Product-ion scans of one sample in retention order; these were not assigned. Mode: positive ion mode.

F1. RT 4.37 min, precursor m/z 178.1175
84.9581 8
91.0506 6
119.0494 24
120.0501 5
149.0181 7
150.9699 7
160.0545 5
178.1214 100

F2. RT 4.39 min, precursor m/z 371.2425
123.0836 98
143.0469 55
156.9978 48
163.1492 55
178.0016 52
185.9516 45
194.9233 61
223.0669 45
235.2054 50
246.0956 61
247.9350 77
254.0921 50
254.9216 59
265.9390 52
267.9430 68
291.0380 50
299.0658 66
304.2179 66
307.1787 59
313.1044 48
317.9846 77
327.9635 73
331.9500 100
337.2165 61
338.0057 55
348.0151 73
348.3137 64
355.9592 61

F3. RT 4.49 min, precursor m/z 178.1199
91.0518 78
117.0714 34
119.0503 100
148.0863 39
148.9877 29
167.0271 80

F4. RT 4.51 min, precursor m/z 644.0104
89.0583 9
124.0837 13
133.0864 9
134.0903 8
166.0923 12
168.1035 10
169.1826 13
176.9757 7
177.1112 23
234.1406 12
239.1453 8
243.1509 19
291.9557 13
313.1689 8
322.0605 12
333.1786 8
438.0996 10
476.9614 7
501.9790 7
513.0057 9
518.0013 7
534.5098 12
567.3029 8
577.9729 7
604.9335 7
617.3393 8
642.5035 9
644.0170 100

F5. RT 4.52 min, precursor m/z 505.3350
102.0677 3
133.9808 2
139.0056 2
168.1048 3
184.0002 2
237.0779 2
337.1747 3
350.8604 2
353.2027 3
369.2487 2
481.1219 2
483.0925 1
494.2432 2
505.3325 100

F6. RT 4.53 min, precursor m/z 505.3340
117.0921 3
152.8896 2
176.8961 1
181.9934 2
187.0320 4
188.9193 2
195.0150 2
198.8985 2
199.0918 2
200.9858 2
217.8417 3
247.1527 2
275.9618 2
281.1731 2
297.1040 2
312.9360 2
313.9789 2
331.0164 2
372.0917 2
383.2566 1
388.0744 2
439.5368 2
441.4836 2
443.2334 2
447.2839 2
485.3738 2
503.2305 2
505.3331 100

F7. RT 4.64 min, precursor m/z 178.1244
97.9911 15
119.0451 22
131.0872 6
153.0089 9
155.0317 10
159.9622 6
178.1213 100

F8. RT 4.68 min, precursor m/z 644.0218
81.0328 10
144.0758 9
150.0114 9
164.0683 7
164.1015 8
209.9505 7
242.9883 10
259.0219 7
277.9870 8
290.8310 9
294.0438 7
314.8676 6
379.1052 5
408.9216 7
413.1858 7
452.3075 7
456.9946 8
542.2275 6
557.0439 7
560.4908 7
582.0115 5
600.6366 6
600.9481 7
602.0160 13
617.7045 7
639.9570 7
641.0037 19
644.0129 100

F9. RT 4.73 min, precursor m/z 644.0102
132.9648 8
133.0854 9
167.9357 7
175.1042 8
177.0168 8
177.9382 8
243.9487 9
333.0669 9
353.2091 7
381.2251 6
387.9525 8
432.8518 10
437.0425 8
455.9857 9
489.9999 7
515.0591 9
523.9722 8
532.0941 7
532.8918 6
561.0674 9
575.0079 9
593.0052 7
602.0103 17
617.9624 7
620.9499 8
641.0031 7
642.0048 6
644.0070 100

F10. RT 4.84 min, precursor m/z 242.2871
77.0065 8
83.0851 11
93.0666 13
118.9190 6
142.1596 18
205.1634 19
223.1709 9
242.2859 100

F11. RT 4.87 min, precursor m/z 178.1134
91.0501 10
119.0470 100
130.9993 12
155.0261 12

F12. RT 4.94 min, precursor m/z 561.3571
111.0803 12
170.9863 8
188.1084 9
208.0468 9
228.1931 6
228.9996 7
252.1799 11
280.9745 7
294.8981 10
369.2316 8
370.7927 9
385.7676 6
434.0410 11
437.0768 7
447.2909 7
452.3395 8
471.0857 12
491.2548 14
525.0035 9
525.3376 8
527.1157 11
527.5511 8
542.0540 6
542.3927 7
549.9428 7
556.9810 9
559.0302 8
561.3574 100

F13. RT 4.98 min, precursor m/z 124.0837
84.9586 7
105.0338 6
124.0870 100

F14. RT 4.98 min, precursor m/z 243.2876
123.0817 100
198.9676 49

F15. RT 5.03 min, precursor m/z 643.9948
134.0892 48
158.0679 60
160.9984 40
251.9753 37
262.8860 46
319.0315 60
357.0558 38
373.0625 42
423.7126 54
458.9749 44
479.2236 73
482.7772 40
501.7980 35
503.3063 40
505.0402 62
527.1370 37
533.0305 44
550.0351 33
567.0186 42
582.0345 54
582.1548 56
600.1417 38
602.0164 44
631.1824 38
632.7370 37
639.9503 46
641.0018 100
642.0290 79

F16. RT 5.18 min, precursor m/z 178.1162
91.0524 50
118.9190 31
119.0517 100
149.0670 37
159.0107 17
170.0370 22
173.9586 26

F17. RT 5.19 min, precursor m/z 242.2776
116.0034 61
141.0526 55
159.0083 100
177.9605 50
181.9568 52
225.1206 57
227.1656 50

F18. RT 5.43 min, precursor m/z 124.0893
78.0359 8
80.0462 7
107.0572 6
124.0866 100

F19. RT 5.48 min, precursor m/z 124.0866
85.9453 7
124.0872 100

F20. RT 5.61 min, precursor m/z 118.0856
117.0698 10
118.0849 100

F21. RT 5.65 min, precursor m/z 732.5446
99.0797 16
117.0910 17
173.1178 21
175.1295 18
223.1562 26
284.8737 17
291.2065 13
335.9699 13
345.2466 21
349.2634 20
358.0696 21
369.2938 14
373.1891 15
377.2435 18
377.9372 22
463.3043 21
584.9250 12
591.0469 28
621.7650 31
654.2700 14
715.5282 41
716.5079 16
732.5373 100

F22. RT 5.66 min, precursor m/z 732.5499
117.0950 100
119.1118 62
182.0735 28
184.0727 32
196.8655 25
225.1132 39
233.1694 35
276.0154 32
350.1294 25
415.2214 39
418.8510 29
429.3607 22
450.0858 32
467.9362 35
508.0256 22
620.9850 22
622.0206 29
639.2784 31
643.0274 25
677.0539 44
702.0956 24
715.5219 56
716.4793 31
718.5548 33
730.8865 47

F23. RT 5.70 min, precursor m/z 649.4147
80.9497 8
99.0192 6
117.0849 11
175.1355 7
183.1150 5
224.0710 7
231.1440 8
251.7731 9
272.2954 9
356.9324 11
376.2730 9
425.2146 7
504.2665 8
504.9404 6
550.1402 8
588.1449 12
592.9985 8
602.0777 8
603.3623 8
606.9875 9
608.9935 8
617.0602 5
622.0302 13
628.2479 6
629.3293 6
631.0264 5
647.0787 6
649.4138 100

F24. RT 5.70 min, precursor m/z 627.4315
175.1291 6
187.0513 5
204.0628 5
226.9350 6
228.9041 6
230.9142 8
243.9187 6
247.9409 15
254.9211 5
261.1671 7
275.9088 6
287.9529 7
289.9529 7
290.9210 5
309.9695 6
311.9480 8
395.9713 6
413.9702 5
475.1463 5
478.0002 11
542.0057 8
611.0804 8
622.9655 6
623.0363 7
623.9675 8
624.0326 100
625.0440 26
627.4230 5

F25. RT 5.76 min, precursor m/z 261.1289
149.0096 6
172.9540 8
191.0364 6
192.1164 7
211.7678 11
216.0388 6
240.9474 7
261.1303 100

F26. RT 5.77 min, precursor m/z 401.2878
107.0763 6
115.9574 6
116.9627 7
141.9958 5
161.0104 10
165.0919 7
187.0413 7
254.9173 6
276.1192 6
284.1530 7
288.0997 5
288.1513 5
297.1835 6
315.9673 9
325.2543 5
331.9498 5
355.9374 5
356.9998 10
366.9974 34
367.9969 8
371.2564 9
377.0038 11
378.0239 8
383.2159 7
383.3776 6
399.2395 12
399.2773 5
401.2847 100

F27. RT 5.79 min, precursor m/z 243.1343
148.1124 25
222.0594 12
226.2157 19
240.0151 14
241.0260 22
243.1344 100

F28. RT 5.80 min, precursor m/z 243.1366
95.0483 10
160.9968 15
161.0402 14
197.1965 16
202.2209 15
212.0921 8
226.1967 15
243.1352 100

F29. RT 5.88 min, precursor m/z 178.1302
119.0474 100
148.0916 48
151.1137 54
159.0078 25
159.9682 64

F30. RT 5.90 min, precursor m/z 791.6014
118.0925 70
131.0719 70
132.0024 57
135.1016 50
166.8771 60
175.1265 52
233.1659 48
297.2333 97
327.1879 83
352.0570 42
359.1584 52
404.8614 48
413.2507 55
425.3213 42
450.0066 45
465.3471 65
496.3133 50
506.3314 55
540.2598 67
591.7571 52
597.0593 42
684.6876 80
713.1589 75
713.3763 45
729.9329 75
773.5566 85
787.9277 55
791.5914 100

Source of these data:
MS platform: maXis
Study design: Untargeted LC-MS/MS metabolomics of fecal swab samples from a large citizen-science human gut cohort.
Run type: blank
Study: AmericanGut3K dataset
